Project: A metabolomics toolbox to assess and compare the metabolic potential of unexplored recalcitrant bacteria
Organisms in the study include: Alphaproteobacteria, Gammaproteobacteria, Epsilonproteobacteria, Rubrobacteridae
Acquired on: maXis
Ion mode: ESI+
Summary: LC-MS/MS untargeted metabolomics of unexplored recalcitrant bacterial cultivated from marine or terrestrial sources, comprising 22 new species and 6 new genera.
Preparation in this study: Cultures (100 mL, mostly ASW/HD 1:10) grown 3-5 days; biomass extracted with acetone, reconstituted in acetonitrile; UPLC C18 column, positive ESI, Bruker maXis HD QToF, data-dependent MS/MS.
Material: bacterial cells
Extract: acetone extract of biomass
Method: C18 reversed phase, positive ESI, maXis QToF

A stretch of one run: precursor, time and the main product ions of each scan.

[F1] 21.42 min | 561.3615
(311.295 2)
(530.344 3)
(530.846 1)
(559.354 1)
(561.362 100)

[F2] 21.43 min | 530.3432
(311.296 1)
(337.312 1)
(530.343 100)

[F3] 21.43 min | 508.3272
(507.330 7)
(508.330 100)

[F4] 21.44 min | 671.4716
(226.952 3)
(309.281 2)
(671.472 100)

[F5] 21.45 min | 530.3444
(337.312 1)
(338.314 1)
(530.343 100)

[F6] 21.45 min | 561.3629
(311.296 2)
(312.299 1)
(530.343 3)
(530.845 1)
(559.015 1)
(559.351 1)
(561.362 100)

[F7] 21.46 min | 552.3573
(337.311 1)
(529.332 2)
(529.666 2)
(530.001 1)
(552.357 100)

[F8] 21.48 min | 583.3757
(311.296 2)
(552.357 6)
(552.856 2)
(558.683 1)
(559.016 1)
(583.375 100)

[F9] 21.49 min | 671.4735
(309.281 2)
(669.424 2)
(669.924 2)
(671.472 100)

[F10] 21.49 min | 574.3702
(571.867 12)
(572.371 6)
(574.371 100)

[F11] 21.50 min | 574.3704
(571.868 8)
(572.371 2)
(574.371 100)

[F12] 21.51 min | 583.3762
(311.295 3)
(552.358 6)
(552.861 3)
(558.683 3)
(559.016 3)
(583.376 100)

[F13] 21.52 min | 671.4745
(265.963 2)
(309.279 2)
(605.389 2)
(669.422 2)
(671.472 100)

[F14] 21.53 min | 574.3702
(337.310 2)
(571.866 5)
(572.369 3)
(574.370 100)

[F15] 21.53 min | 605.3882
(226.953 3)
(265.964 4)
(311.297 2)
(558.684 2)
(559.018 2)
(574.369 8)
(574.872 4)
(605.389 100)

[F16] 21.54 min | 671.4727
(265.964 2)
(311.295 2)
(605.387 1)
(671.472 100)

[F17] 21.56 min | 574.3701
(571.869 2)
(574.370 100)

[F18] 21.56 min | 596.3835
(573.361 3)
(573.692 2)
(596.383 100)

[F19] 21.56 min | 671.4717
(226.953 2)
(265.964 2)
(309.280 1)
(605.391 2)
(671.473 100)

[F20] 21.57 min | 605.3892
(265.964 7)
(558.682 4)
(559.019 3)
(574.370 9)
(605.389 100)

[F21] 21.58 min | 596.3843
(573.359 5)
(573.691 4)
(574.026 2)
(596.384 100)

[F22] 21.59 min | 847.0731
(844.587 3)
(847.071 100)

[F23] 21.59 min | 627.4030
(596.384 9)
(596.885 5)
(627.403 100)

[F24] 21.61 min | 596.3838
(573.356 6)
(573.691 5)
(574.026 5)
(596.383 100)

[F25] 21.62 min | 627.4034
(596.384 9)
(625.414 4)
(627.403 100)

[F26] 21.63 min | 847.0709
(309.279 2)
(844.588 3)
(847.071 100)

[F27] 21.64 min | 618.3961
(573.358 5)
(618.397 100)

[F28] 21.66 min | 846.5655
(309.280 5)
(844.586 3)
(846.570 100)

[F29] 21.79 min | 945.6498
(420.215 4)
(676.456 6)
(945.651 100)

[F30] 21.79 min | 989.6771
(989.676 100)
